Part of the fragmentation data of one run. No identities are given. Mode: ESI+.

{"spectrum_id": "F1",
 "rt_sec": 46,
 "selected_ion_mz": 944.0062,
 "mass_to_charge": [143.0891,214.9212,258.8976,301.1898,309.3383,355.8498,393.0349,433.1886,448.8929,555.7310,616.8413,830.5248,901.0579,944.0082],
 "I": [12,7,8,8,14,10,9,10,9,7,7,7,10,100]}

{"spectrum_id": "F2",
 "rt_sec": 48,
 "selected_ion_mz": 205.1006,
 "mass_to_charge": [115.0576,116.0654,117.0623,118.0673,130.0667,132.0818,142.0666,143.0757,144.0814,145.9582,146.0626,170.0596,188.0735,189.0757],
 "I": [37,17,15,59,34,48,31,23,43,15,100,27,93,21]}

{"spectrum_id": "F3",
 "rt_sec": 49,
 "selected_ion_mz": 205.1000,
 "mass_to_charge": [115.0567,117.0585,118.0682,130.0659,132.0835,142.0667,143.0767,143.0962,144.0834,146.0615,147.0680,159.0934,170.0659,188.0739],
 "I": [43,37,25,23,27,22,17,15,37,100,23,15,19,82]}

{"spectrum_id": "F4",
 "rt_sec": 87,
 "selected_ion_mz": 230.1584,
 "mass_to_charge": [116.0712,117.0759,128.9424,136.8749,151.0429,158.1045,166.9553,188.0215,200.0887,203.0281,205.9147,206.9892,214.0823,214.9241],
 "I": [73,63,100,76,67,79,66,69,87,60,76,66,81,67]}

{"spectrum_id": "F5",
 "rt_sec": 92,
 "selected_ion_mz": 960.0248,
 "mass_to_charge": [94.0175,193.9002,459.0503,505.4919,522.7814,588.3504,704.0953,787.1666,802.6317,903.5850,922.0142,922.7148,956.7650,957.9896],
 "I": [37,34,41,34,42,47,61,100,53,64,51,49,32,47]}

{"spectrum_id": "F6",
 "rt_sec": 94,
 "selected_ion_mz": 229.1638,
 "mass_to_charge": [114.0891,116.0735,118.9428,159.0964,163.9698,165.9725,188.0652,189.0101,193.1615,206.9205,211.0839,211.1491,225.0773,227.1378],
 "I": [17,100,18,19,21,13,17,13,17,13,12,25,16,25]}

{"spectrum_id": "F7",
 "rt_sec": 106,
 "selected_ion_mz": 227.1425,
 "mass_to_charge": [116.0735,137.1147,160.9430,167.0556,180.9095,199.1418,207.0580,208.0464,210.0449,211.1099,214.0881,220.8750,225.0638,227.1435],
 "I": [24,10,11,9,10,10,11,12,10,12,13,10,14,100]}

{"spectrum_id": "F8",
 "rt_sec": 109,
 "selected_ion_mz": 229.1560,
 "mass_to_charge": [116.0711,117.0826,153.0662,181.0939,186.0007,195.9912,197.0842,211.0191,220.8691,220.9134,224.1146,227.0689,227.1419,229.1583],
 "I": [6,9,6,6,8,7,6,6,7,6,7,8,22,100]}

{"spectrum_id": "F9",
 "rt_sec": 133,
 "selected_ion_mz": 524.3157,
 "mass_to_charge": [98.0596,133.0602,167.1224,223.0083,308.2060,314.1749,315.1809,376.2476,464.2081,474.4541,480.4949,498.5027,501.4888,524.3126],
 "I": [11,12,12,11,12,100,35,12,14,15,13,14,14,17]}

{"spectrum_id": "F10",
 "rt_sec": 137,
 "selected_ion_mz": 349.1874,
 "mass_to_charge": [116.0047,143.1152,150.0570,178.0691,224.0312,244.1281,247.9778,270.8211,279.0423,283.0399,302.8524,305.1272,312.2415,349.1877],
 "I": [10,8,8,7,8,8,7,8,9,10,8,8,8,100]}

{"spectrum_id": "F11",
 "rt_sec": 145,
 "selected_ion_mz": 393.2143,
 "mass_to_charge": [99.0429,150.0545,157.0085,159.0537,188.0406,250.0461,273.0875,276.1825,297.1992,341.1000,352.1378,354.8113,376.6913,393.2156],
 "I": [8,8,8,9,8,8,8,9,8,8,8,10,11,100]}

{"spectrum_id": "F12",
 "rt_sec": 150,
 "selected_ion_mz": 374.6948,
 "mass_to_charge": [102.0529,130.0890,136.0640,147.1138,167.0814,168.0875,185.0950,217.1376,226.1608,233.0996,243.0891,244.1691,245.1459,245.1746],
 "I": [24,24,15,13,25,14,29,26,15,42,22,100,24,16]}

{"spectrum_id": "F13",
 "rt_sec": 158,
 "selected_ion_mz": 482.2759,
 "mass_to_charge": [126.0566,272.1615,307.0374,370.2227,412.0154,430.0112,442.0422,452.2153,458.0410,458.3816,460.1419,471.9879,472.8785,482.2692],
 "I": [24,29,24,24,25,24,27,24,26,26,22,24,24,100]}

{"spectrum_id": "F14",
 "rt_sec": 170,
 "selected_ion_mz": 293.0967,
 "mass_to_charge": [89.0415,116.0520,117.0537,120.0473,128.0512,144.0466,146.0627,172.0423,190.0538,200.0409,247.0934,265.1010,275.0845,293.0987],
 "I": [11,40,9,9,9,13,9,100,25,10,10,25,12,20]}

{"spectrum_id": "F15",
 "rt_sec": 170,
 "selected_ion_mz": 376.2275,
 "mass_to_charge": [115.0471,120.0816,140.0059,211.1417,217.1376,229.1560,230.1608,241.0891,245.1318,246.1334,263.1455,264.1484,331.0434,347.0766],
 "I": [9,12,9,11,24,100,29,9,15,15,11,9,15,10]}

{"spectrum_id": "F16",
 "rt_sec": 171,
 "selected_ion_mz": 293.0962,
 "mass_to_charge": [116.0526,120.0484,128.0506,144.0454,146.0618,148.0432,172.0428,173.0456,190.0531,191.0587,265.0994,266.1019,275.0849,293.0974],
 "I": [32,13,8,21,16,9,100,13,25,12,27,10,11,15]}

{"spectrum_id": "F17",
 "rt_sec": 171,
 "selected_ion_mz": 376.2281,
 "mass_to_charge": [118.0811,120.0847,144.0805,209.1380,217.1373,229.1578,230.1573,245.1339,263.1400,264.1660,274.8718,280.8625,282.1372,376.2286],
 "I": [6,21,12,8,22,100,19,9,18,7,7,7,7,12]}

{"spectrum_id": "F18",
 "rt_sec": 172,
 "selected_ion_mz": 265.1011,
 "mass_to_charge": [144.0948,190.0505,190.0752,198.1382,205.0749,206.0862,207.0912,216.0704,219.0957,225.9435,235.0914,237.1058,246.0679,265.1035],
 "I": [15,25,15,17,24,40,27,15,55,15,26,55,15,100]}

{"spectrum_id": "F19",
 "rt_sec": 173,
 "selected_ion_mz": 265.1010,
 "mass_to_charge": [92.9426,97.9907,172.0416,177.0593,190.0618,205.0801,206.0874,207.0944,218.0867,219.0952,220.0946,247.0929,263.1003,265.1021],
 "I": [7,8,11,7,8,28,30,18,15,27,10,17,8,100]}

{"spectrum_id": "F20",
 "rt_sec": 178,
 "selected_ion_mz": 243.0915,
 "mass_to_charge": [89.0441,92.0607,103.0575,116.0519,117.0600,118.0692,145.0769,154.1335,182.0670,195.0932,197.1342,198.0691,200.0863,243.0924],
 "I": [7,8,9,12,7,15,7,7,7,11,10,36,16,100]}

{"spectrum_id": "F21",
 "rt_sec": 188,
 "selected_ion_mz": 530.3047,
 "mass_to_charge": [127.0890,229.1576,230.1602,274.1584,284.1379,302.1544,303.1595,376.2252,377.2307,399.2043,400.2097,454.8032,489.0119,530.3004],
 "I": [11,100,17,4,5,13,5,11,4,7,4,4,4,19]}

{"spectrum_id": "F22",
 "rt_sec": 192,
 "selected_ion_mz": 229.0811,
 "mass_to_charge": [101.0421,110.9478,128.0586,137.0611,154.0695,181.0809,182.0844,186.0422,206.9921,208.0636,213.0592,214.0604,216.0543,229.0829],
 "I": [10,11,8,9,10,8,13,17,8,9,12,72,9,100]}

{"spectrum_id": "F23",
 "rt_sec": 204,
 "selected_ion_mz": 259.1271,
 "mass_to_charge": [103.0569,120.0822,127.0545,143.0772,148.0779,154.0721,155.0658,181.0827,196.1332,218.1581,233.1723,256.1057,257.1118,259.1258],
 "I": [8,6,14,8,9,14,7,12,9,6,7,7,7,100]}

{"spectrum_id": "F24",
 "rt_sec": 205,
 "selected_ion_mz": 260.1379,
 "mass_to_charge": [97.9927,154.0668,174.0316,178.8821,181.0804,212.8386,216.1388,217.0872,229.7712,233.1697,235.0652,239.9016,241.0644,258.1397],
 "I": [72,67,98,71,64,64,100,71,81,86,72,74,66,67]}

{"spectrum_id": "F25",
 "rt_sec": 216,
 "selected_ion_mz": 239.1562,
 "mass_to_charge": [128.0541,155.0732,172.9418,178.0611,181.0819,182.0859,183.0855,193.0758,194.1052,206.0888,211.0896,223.0871,223.1390,239.1568],
 "I": [9,10,10,9,12,26,9,12,13,9,11,10,8,100]}

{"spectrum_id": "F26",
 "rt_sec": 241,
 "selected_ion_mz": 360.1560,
 "mass_to_charge": [189.0690,215.0679,215.0891,216.0850,218.0929,239.0891,241.0913,256.0986,290.8696,343.1206,344.1281,357.1186,358.1351,360.1543],
 "I": [9,12,8,18,6,6,7,7,6,12,8,9,10,100]}

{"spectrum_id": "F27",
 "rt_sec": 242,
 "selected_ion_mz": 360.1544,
 "mass_to_charge": [189.0727,216.0845,217.0894,242.0846,243.0946,244.1025,331.1306,332.1302,342.1205,343.1242,344.1252,345.1299,358.1354,360.1547],
 "I": [5,12,9,6,9,4,4,3,7,7,9,4,6,100]}

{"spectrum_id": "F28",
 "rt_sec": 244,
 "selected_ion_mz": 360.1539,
 "mass_to_charge": [215.0747,216.0839,217.0908,242.0847,243.0937,256.1008,330.1221,331.1304,342.1198,343.1255,344.1259,356.1238,358.1372,360.1550],
 "I": [4,13,4,4,12,3,3,5,4,7,4,3,10,100]}

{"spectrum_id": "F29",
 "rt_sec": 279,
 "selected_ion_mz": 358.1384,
 "mass_to_charge": [103.0573,156.0779,158.0920,273.1894,303.7495,308.8034,317.1953,331.1132,334.8222,340.2740,341.1036,342.1178,356.1259,358.1350],
 "I": [10,9,10,12,11,11,10,16,8,12,9,10,9,100]}

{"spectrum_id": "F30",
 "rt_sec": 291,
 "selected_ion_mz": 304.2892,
 "mass_to_charge": [114.0430,123.0844,134.9065,153.0440,188.1525,196.0859,222.8747,248.1000,255.1065,256.2644,257.2690,274.8422,288.1488,304.2884],
 "I": [15,14,14,15,12,11,10,15,12,77,31,12,12,100]}

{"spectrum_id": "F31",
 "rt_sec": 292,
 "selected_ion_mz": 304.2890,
 "mass_to_charge": [122.0859,148.0223,194.9013,196.1110,200.8885,208.9712,218.0964,256.1113,256.2355,256.2662,257.2681,258.8719,286.2779,304.2898],
 "I": [5,7,6,6,5,5,5,5,5,64,12,5,10,100]}

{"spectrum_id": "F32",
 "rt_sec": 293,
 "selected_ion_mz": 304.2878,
 "mass_to_charge": [122.0846,146.0640,151.0282,166.0417,198.9538,206.8748,213.0273,224.2367,256.2660,256.8981,257.2720,274.9180,285.1082,304.2898],
 "I": [7,6,8,6,8,6,8,6,82,6,15,7,7,100]}

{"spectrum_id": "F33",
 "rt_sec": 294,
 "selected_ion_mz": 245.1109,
 "mass_to_charge": [84.0033,124.0505,133.9795,175.0037,186.0468,197.0870,198.0878,204.8860,221.1145,237.1463,241.0736,243.0633,243.1006,245.1105],
 "I": [53,65,65,51,55,59,65,59,69,74,60,51,100,53]}

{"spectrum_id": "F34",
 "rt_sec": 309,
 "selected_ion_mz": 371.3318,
 "mass_to_charge": [121.1087,192.8741,194.8624,194.8818,250.8361,250.9999,263.0970,267.0540,268.2662,269.2750,270.9979,283.1571,284.9605,335.2080],
 "I": [10,14,13,13,13,13,13,10,100,17,12,14,12,11]}

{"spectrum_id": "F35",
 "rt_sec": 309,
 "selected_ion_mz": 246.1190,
 "mass_to_charge": [119.0882,128.9898,147.0391,178.0585,192.9956,216.0784,217.0978,218.1008,219.1116,236.0847,239.1721,243.0947,244.1001,246.1169],
 "I": [34,34,39,42,33,31,40,62,39,37,36,57,44,100]}

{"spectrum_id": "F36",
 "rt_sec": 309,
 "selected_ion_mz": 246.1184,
 "mass_to_charge": [130.0655,131.0376,144.9963,177.0699,190.8850,194.9207,216.0819,217.0894,218.0966,219.1004,242.0907,243.0929,244.0939,246.1147],
 "I": [45,24,21,27,25,26,34,100,58,28,34,46,40,83]}

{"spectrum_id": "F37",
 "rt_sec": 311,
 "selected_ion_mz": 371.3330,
 "mass_to_charge": [196.8637,205.0338,259.8040,261.1168,268.2684,269.2694,275.1225,294.0157,308.8209,316.9828,326.2814,346.1287,352.8771,369.3163],
 "I": [9,10,8,10,100,21,11,9,10,9,11,10,8,9]}

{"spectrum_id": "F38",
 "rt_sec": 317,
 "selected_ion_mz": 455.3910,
 "mass_to_charge": [118.9233,130.0718,192.0932,296.0483,314.8688,319.9998,377.0234,394.0213,396.3120,402.2239,409.3955,419.0210,453.3792,455.3905],
 "I": [11,9,9,9,9,11,11,12,24,10,11,11,10,100]}

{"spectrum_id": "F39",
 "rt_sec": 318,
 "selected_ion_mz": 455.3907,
 "mass_to_charge": [105.0719,200.9759,205.0594,237.0055,332.2940,360.7817,378.3161,379.3130,396.0650,396.3114,431.0264,453.1759,453.3792,455.3915],
 "I": [9,9,10,9,10,10,9,9,11,15,10,10,11,100]}

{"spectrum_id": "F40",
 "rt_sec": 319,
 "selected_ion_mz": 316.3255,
 "mass_to_charge": [136.9299,145.0538,192.9763,212.9547,233.2331,256.9810,263.9171,269.0207,293.8793,299.1272,299.2593,308.1202,308.1471,316.3279],
 "I": [9,8,9,7,8,9,8,8,8,17,15,9,8,100]}

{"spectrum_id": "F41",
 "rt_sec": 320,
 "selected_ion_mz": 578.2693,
 "mass_to_charge": [213.0041,243.2308,283.0240,299.2646,300.2567,301.0272,339.0475,378.9529,382.7683,396.9878,456.9690,529.4144,533.7432,573.1617],
 "I": [17,19,100,65,28,18,20,21,20,18,18,20,18,26]}

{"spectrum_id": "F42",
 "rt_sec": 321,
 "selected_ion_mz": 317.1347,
 "mass_to_charge": [133.9703,137.1379,198.0095,228.9819,238.9630,244.2399,280.9737,285.0075,294.9713,298.9873,299.1282,299.2153,299.2691,308.1216],
 "I": [32,33,37,34,45,31,45,31,37,45,100,41,99,33]}

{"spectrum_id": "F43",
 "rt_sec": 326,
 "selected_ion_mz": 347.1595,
 "mass_to_charge": [201.0137,235.0476,238.8861,259.0960,264.9844,266.1306,281.1797,284.1352,299.1966,310.1049,311.1460,317.2038,345.0934,347.1576],
 "I": [9,15,11,8,9,16,25,8,15,8,9,15,9,100]}

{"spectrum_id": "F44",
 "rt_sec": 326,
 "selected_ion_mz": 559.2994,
 "mass_to_charge": [98.9835,155.0083,261.0397,299.2617,300.2661,301.2718,322.8810,379.2224,387.2829,439.9789,459.2464,485.8153,523.2818,542.2961],
 "I": [17,15,15,100,17,11,10,11,14,10,12,9,9,10]}

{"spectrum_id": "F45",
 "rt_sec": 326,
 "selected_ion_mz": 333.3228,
 "mass_to_charge": [130.0672,158.9810,257.0990,271.8958,275.1390,284.2957,285.3009,287.2043,290.9713,295.2173,303.0947,324.7205,331.1602,331.2000],
 "I": [100,75,76,73,83,75,93,95,85,75,76,86,76,81]}

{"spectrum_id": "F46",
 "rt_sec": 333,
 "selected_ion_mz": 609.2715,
 "mass_to_charge": [203.0564,245.9494,283.0227,284.0272,327.2564,328.2661,356.7847,416.8944,421.2264,448.1221,448.9351,477.2177,543.2367,609.2727],
 "I": [13,13,100,14,33,21,12,12,13,15,13,14,15,51]}

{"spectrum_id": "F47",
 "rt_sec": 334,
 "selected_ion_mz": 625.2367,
 "mass_to_charge": [136.9334,280.9784,298.9879,299.2619,324.0757,373.0255,435.1833,451.0361,453.2041,491.2120,579.2331,597.2431,599.2707,625.2379],
 "I": [35,36,27,12,14,13,13,13,22,22,16,100,16,28]}

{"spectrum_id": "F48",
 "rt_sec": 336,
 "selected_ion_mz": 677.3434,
 "mass_to_charge": [336.2612,347.1670,347.6579,403.2257,409.2461,424.7688,487.9745,515.2923,516.2858,534.6487,593.8192,645.2075,674.9964,677.3437],
 "I": [5,5,5,5,7,5,5,28,7,5,5,5,5,100]}

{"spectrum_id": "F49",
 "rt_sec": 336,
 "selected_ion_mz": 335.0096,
 "mass_to_charge": [99.0469,118.9246,136.9336,154.9450,172.9575,192.9545,210.9694,219.1051,232.9750,278.9758,283.0099,298.9872,327.2563,328.2590],
 "I": [15,27,83,50,17,27,27,16,15,16,15,49,100,24]}

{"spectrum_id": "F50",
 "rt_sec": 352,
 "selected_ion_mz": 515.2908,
 "mass_to_charge": [229.9280,281.1793,312.9870,333.9930,334.8185,337.2467,363.1125,420.1903,426.0487,426.2540,427.2565,483.2279,488.7348,515.2886],
 "I": [12,12,14,12,11,13,11,13,13,15,12,14,13,100]}

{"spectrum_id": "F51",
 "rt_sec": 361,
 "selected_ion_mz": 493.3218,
 "mass_to_charge": [136.9354,195.0012,213.0041,229.8798,232.8809,261.3257,362.9344,365.1429,367.1486,384.9778,441.5322,443.2306,445.0035,493.3202],
 "I": [11,13,12,14,10,13,12,17,12,12,11,11,11,100]}

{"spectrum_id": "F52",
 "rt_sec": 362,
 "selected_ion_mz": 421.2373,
 "mass_to_charge": [146.9860,182.9106,220.8750,295.3608,321.1507,323.0847,323.2277,336.1445,350.1141,373.1215,395.8592,404.2887,413.2109,421.2401],
 "I": [14,14,14,17,23,14,14,14,15,15,15,16,15,100]}

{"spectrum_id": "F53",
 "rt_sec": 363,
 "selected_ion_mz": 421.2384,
 "mass_to_charge": [130.0695,146.9812,204.0553,218.9991,221.0581,321.1481,322.1521,334.1674,355.1748,365.1468,410.6561,419.1861,419.2135,421.2392],
 "I": [5,7,4,5,13,44,9,5,5,5,5,5,5,100]}

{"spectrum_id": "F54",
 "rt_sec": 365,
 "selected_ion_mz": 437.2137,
 "mass_to_charge": [98.9895,136.9400,186.9187,279.2549,320.0078,329.1834,347.1581,371.0958,376.2476,380.3190,396.8253,406.8000,409.1943,415.2190],
 "I": [27,28,29,30,37,30,28,29,28,100,29,30,30,27]}

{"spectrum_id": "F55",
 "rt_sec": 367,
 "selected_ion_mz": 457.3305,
 "mass_to_charge": [121.0649,259.0032,276.9399,292.0818,361.1218,378.7168,380.2433,380.3244,398.3382,399.3368,414.9839,423.6873,439.1950,443.1552],
 "I": [62,44,45,56,61,61,60,58,100,56,55,49,52,45]}

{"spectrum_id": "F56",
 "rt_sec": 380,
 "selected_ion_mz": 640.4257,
 "mass_to_charge": [269.1871,280.9725,281.2993,376.2939,378.7284,384.3264,523.2318,564.1741,570.4556,580.9445,592.7195,597.2534,637.7170,640.4194],
 "I": [25,20,23,26,20,20,20,25,21,23,27,30,20,100]}

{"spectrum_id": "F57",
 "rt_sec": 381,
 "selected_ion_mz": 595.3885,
 "mass_to_charge": [176.1501,232.9385,332.1816,400.8370,421.7205,460.6796,482.2447,482.3364,484.2296,509.2833,561.3998,574.1573,593.2736,595.3877],
 "I": [10,10,10,13,12,13,12,13,15,14,11,10,10,100]}

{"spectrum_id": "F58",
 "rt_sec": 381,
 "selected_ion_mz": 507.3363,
 "mass_to_charge": [160.9960,201.0718,251.0976,258.8495,357.1379,375.0025,397.8363,403.3096,426.7961,431.2700,456.0638,468.2104,474.7704,507.3348],
 "I": [10,10,10,10,11,9,9,14,15,10,9,10,9,100]}

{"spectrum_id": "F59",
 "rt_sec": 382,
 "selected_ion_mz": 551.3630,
 "mass_to_charge": [156.0757,181.1128,218.9902,255.1669,259.1184,272.9101,299.2622,329.1040,429.0755,482.5068,495.7863,529.6707,530.2934,551.3627],
 "I": [5,6,6,6,6,6,8,6,5,6,6,6,5,100]}

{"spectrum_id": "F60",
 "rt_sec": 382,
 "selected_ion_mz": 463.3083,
 "mass_to_charge": [88.9521,97.0323,274.9576,277.0127,308.3073,312.0834,318.8126,332.0620,334.1820,341.2690,347.1951,398.7770,461.3201,463.3110],
 "I": [8,9,8,7,7,11,7,7,9,7,7,7,7,100]}

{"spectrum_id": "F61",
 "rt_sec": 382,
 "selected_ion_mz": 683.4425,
 "mass_to_charge": [215.1341,294.1111,419.2246,421.2305,425.7491,438.0204,549.2283,559.7658,567.3342,598.3195,606.6047,615.3604,627.4425,683.4377],
 "I": [11,11,21,10,12,11,10,13,11,11,11,11,13,100]}

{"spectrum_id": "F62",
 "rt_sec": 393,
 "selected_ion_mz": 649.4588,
 "mass_to_charge": [181.1075,218.9285,255.8981,365.1316,397.7768,420.8347,469.1060,481.2843,544.6282,545.8078,563.9380,593.2087,619.5215,649.4544],
 "I": [9,10,10,8,8,8,8,8,12,11,7,11,9,100]}

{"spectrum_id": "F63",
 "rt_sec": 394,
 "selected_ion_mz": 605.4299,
 "mass_to_charge": [136.0693,160.9960,164.9211,214.9212,309.2159,311.8199,320.2497,321.2426,322.2558,337.2174,484.4485,504.1111,517.7958,605.4313],
 "I": [12,10,8,9,9,8,8,11,8,9,10,10,10,100]}

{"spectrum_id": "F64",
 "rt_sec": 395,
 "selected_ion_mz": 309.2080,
 "mass_to_charge": [130.9329,173.0962,181.0861,190.8987,199.0234,201.1677,205.1005,239.0768,240.9162,265.1528,291.9458,297.1032,301.0207,309.2083],
 "I": [10,9,10,8,10,10,10,14,9,11,10,12,14,100]}

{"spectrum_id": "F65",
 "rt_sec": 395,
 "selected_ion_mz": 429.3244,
 "mass_to_charge": [119.0144,120.0843,123.1152,127.0097,257.1022,311.2969,316.9897,364.2200,371.1801,395.3133,397.3168,427.2770,427.3634,429.3227],
 "I": [6,7,7,7,7,6,5,10,9,6,7,7,6,100]}

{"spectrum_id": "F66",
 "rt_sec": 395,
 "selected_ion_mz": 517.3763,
 "mass_to_charge": [179.9664,195.0568,227.9299,246.9235,288.2805,345.1784,352.9743,361.7797,409.7658,436.7642,467.4361,474.2505,477.2829,517.3768],
 "I": [13,11,11,12,12,11,11,11,14,13,12,11,12,100]}

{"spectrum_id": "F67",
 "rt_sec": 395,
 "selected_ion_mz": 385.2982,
 "mass_to_charge": [123.0579,124.9982,162.9120,194.9263,210.8961,210.9626,217.0462,256.8694,269.8369,279.1918,338.1567,347.2989,355.2236,385.2970],
 "I": [8,7,8,7,13,7,8,7,8,8,9,8,7,100]}

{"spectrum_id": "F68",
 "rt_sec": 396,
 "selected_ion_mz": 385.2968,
 "mass_to_charge": [131.0945,136.9355,172.9549,174.2048,176.8979,225.0833,230.7793,297.1744,321.2227,323.1204,337.2104,338.2226,340.2850,385.2971],
 "I": [6,7,6,7,6,7,8,7,7,8,9,6,6,100]}

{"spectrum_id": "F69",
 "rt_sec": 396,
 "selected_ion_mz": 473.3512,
 "mass_to_charge": [216.9524,253.0269,274.9279,284.8833,299.2600,306.7796,353.3181,364.9416,377.2204,421.1652,428.1819,436.3279,455.1553,473.3518],
 "I": [19,18,20,21,21,24,19,19,20,24,21,23,18,100]}

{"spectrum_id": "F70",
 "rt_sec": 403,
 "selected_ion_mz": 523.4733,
 "mass_to_charge": [129.0237,279.1951,281.2993,297.2404,321.9274,327.2737,347.7587,424.9779,473.1683,482.9482,489.4958,498.5058,521.3560,523.4761],
 "I": [13,10,13,11,12,18,14,10,11,11,11,11,29,100]}

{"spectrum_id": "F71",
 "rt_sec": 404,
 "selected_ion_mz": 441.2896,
 "mass_to_charge": [189.0155,254.2496,309.2020,312.0534,317.0040,318.2162,323.2313,353.2509,387.9884,390.4015,401.2910,430.3329,436.1949,441.2909],
 "I": [13,21,13,11,11,13,14,12,12,12,12,14,12,100]}

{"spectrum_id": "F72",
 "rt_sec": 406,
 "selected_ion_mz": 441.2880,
 "mass_to_charge": [172.9157,222.9757,290.9306,300.1277,306.1320,317.1032,319.0754,319.1145,333.0957,404.7768,407.2093,416.9716,439.1700,441.2896],
 "I": [6,6,5,6,6,7,5,5,5,7,6,6,6,100]}

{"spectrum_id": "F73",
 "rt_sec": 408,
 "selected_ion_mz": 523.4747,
 "mass_to_charge": [119.0361,136.9307,224.8983,256.0063,271.2206,295.1695,412.0316,433.5074,461.5338,480.4993,498.4869,507.4924,521.3472,523.4769],
 "I": [12,20,13,12,12,12,13,13,13,12,12,13,12,100]}

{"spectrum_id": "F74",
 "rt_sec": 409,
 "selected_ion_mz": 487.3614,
 "mass_to_charge": [172.9471,270.9717,346.2027,372.0312,379.1542,386.7671,399.6671,427.2483,436.5232,438.4825,462.2690,473.1942,483.3591,487.3676],
 "I": [12,12,12,17,14,13,13,12,13,12,12,12,16,100]}

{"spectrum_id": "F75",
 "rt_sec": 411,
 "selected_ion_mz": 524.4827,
 "mass_to_charge": [265.0913,284.0279,333.9639,410.0416,411.0350,433.4844,437.6958,446.5404,494.7727,498.9533,510.5260,511.0114,522.8433,524.4824],
 "I": [30,33,35,35,36,37,38,30,39,32,35,34,32,100]}

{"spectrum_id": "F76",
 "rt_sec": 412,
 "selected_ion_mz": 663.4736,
 "mass_to_charge": [125.0983,145.1041,290.8730,341.0228,350.8961,370.2649,387.3032,407.7191,423.2003,470.7271,557.8382,569.5012,594.1925,663.4738],
 "I": [8,7,8,9,8,8,9,10,8,8,10,8,8,100]}

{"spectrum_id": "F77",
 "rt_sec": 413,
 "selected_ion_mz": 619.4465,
 "mass_to_charge": [290.9442,316.1406,331.2978,384.8295,417.1097,419.2042,463.1845,492.1925,516.7960,540.8057,555.8576,609.3068,617.4441,619.4468],
 "I": [10,10,13,11,9,11,13,11,11,10,16,11,14,100]}

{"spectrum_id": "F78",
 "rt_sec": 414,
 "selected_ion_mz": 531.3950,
 "mass_to_charge": [112.9913,215.0845,249.8951,265.0006,267.1580,284.0815,371.2299,419.4730,420.6715,451.8305,472.3510,494.6842,521.7679,531.3947],
 "I": [16,11,11,13,11,11,12,15,12,12,13,12,15,100]}

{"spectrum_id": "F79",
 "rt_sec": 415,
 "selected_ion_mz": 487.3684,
 "mass_to_charge": [197.1791,241.1508,272.7820,312.8604,321.2213,344.2404,350.2555,373.8056,393.1729,403.0979,410.2571,442.2220,464.5381,487.3676],
 "I": [9,8,7,10,7,7,7,7,7,10,7,7,8,100]}

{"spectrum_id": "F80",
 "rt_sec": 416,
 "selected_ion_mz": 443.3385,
 "mass_to_charge": [124.9937,256.9427,273.8308,295.9319,338.2372,353.0079,366.1622,372.3344,380.2859,387.1701,400.1564,414.2955,441.2851,443.3401],
 "I": [6,5,6,5,6,7,5,6,6,6,6,5,33,100]}

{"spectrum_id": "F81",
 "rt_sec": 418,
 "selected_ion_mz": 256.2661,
 "mass_to_charge": [101.0081,118.9212,144.1354,145.0921,174.0657,186.9295,203.1131,214.2191,217.8835,226.1528,228.9730,233.1389,254.0910,256.2657],
 "I": [19,11,14,14,14,14,13,13,12,12,11,12,14,100]}

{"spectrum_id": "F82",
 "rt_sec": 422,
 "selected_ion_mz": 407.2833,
 "mass_to_charge": [225.2265,282.1105,302.1052,305.2001,312.2240,323.2278,331.2507,338.2884,341.8865,351.2587,360.7024,366.2325,380.7360,407.2820],
 "I": [7,7,6,6,6,8,6,6,7,9,7,10,9,100]}

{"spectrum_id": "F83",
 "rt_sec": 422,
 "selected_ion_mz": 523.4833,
 "mass_to_charge": [212.8560,220.8750,238.8861,239.0214,299.0364,378.2060,411.0400,421.1734,454.8795,480.5023,482.3670,483.7265,498.4981,523.4823],
 "I": [9,8,10,8,8,9,11,9,9,9,8,9,15,100]}

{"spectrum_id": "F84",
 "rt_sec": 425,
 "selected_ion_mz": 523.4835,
 "mass_to_charge": [111.1155,172.9575,214.9233,248.9183,286.9077,360.1586,401.2512,447.2131,472.9693,480.4946,480.9964,489.4826,521.3608,523.4768],
 "I": [13,12,17,12,12,14,12,12,12,26,12,13,20,100]}

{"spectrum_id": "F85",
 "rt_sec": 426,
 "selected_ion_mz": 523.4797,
 "mass_to_charge": [114.0402,192.8962,280.2962,340.9677,349.1769,442.4772,448.7033,460.5003,462.8250,480.9964,493.3404,498.4914,521.3573,523.4799],
 "I": [10,11,10,15,12,12,11,13,14,12,11,11,20,100]}

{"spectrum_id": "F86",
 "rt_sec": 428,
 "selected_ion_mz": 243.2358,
 "mass_to_charge": [95.0902,97.0715,97.1039,101.0617,103.0785,104.0821,111.0882,117.0935,135.1185,139.1166,153.1308,173.1565,181.1958,243.2358],
 "I": [11,8,16,19,15,26,9,16,14,14,28,13,12,100]}

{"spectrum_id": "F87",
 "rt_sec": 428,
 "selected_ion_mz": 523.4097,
 "mass_to_charge": [243.2372,281.1837,282.1900,283.1909,299.1933,300.1993,301.2002,302.1778,317.2047,392.3334,392.8299,410.0477,442.4856,523.4033],
 "I": [17,100,22,11,81,16,13,9,51,8,13,11,8,17]}

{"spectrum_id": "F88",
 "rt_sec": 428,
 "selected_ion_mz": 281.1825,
 "mass_to_charge": [97.0970,107.0896,109.1057,111.1184,112.1220,117.0912,142.1248,154.9915,180.1879,229.0573,237.0882,243.2350,265.2629,281.1826],
 "I": [8,9,11,9,9,8,9,9,9,9,8,17,9,100]}

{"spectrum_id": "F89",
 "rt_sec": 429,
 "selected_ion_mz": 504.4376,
 "mass_to_charge": [243.2349,262.7167,271.2140,280.2205,281.1829,282.1869,299.1928,300.1989,317.2033,392.3306,392.8266,393.3235,401.3267,501.3732],
 "I": [36,14,13,16,100,16,67,20,16,34,17,14,20,14]}

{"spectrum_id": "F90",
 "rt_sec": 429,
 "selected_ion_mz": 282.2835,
 "mass_to_charge": [95.0191,96.9383,97.1048,109.1016,137.1333,142.1264,181.9704,191.1846,205.1164,225.1519,243.2341,261.2389,265.2046,265.2576],
 "I": [45,45,46,40,42,42,39,46,43,39,100,49,49,57]}

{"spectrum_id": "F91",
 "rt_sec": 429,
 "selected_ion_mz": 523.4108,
 "mass_to_charge": [243.2359,279.1885,281.1827,282.1852,299.1932,300.1950,317.2064,318.2005,335.2080,363.1959,383.3289,392.3300,464.3281,523.4077],
 "I": [7,8,100,27,88,18,45,18,7,7,10,7,9,7]}

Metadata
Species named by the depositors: Homo sapiens
Acquired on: maXis
Study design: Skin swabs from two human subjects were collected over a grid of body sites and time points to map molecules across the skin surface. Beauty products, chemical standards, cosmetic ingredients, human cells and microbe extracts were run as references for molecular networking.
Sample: medium: BHI
Title: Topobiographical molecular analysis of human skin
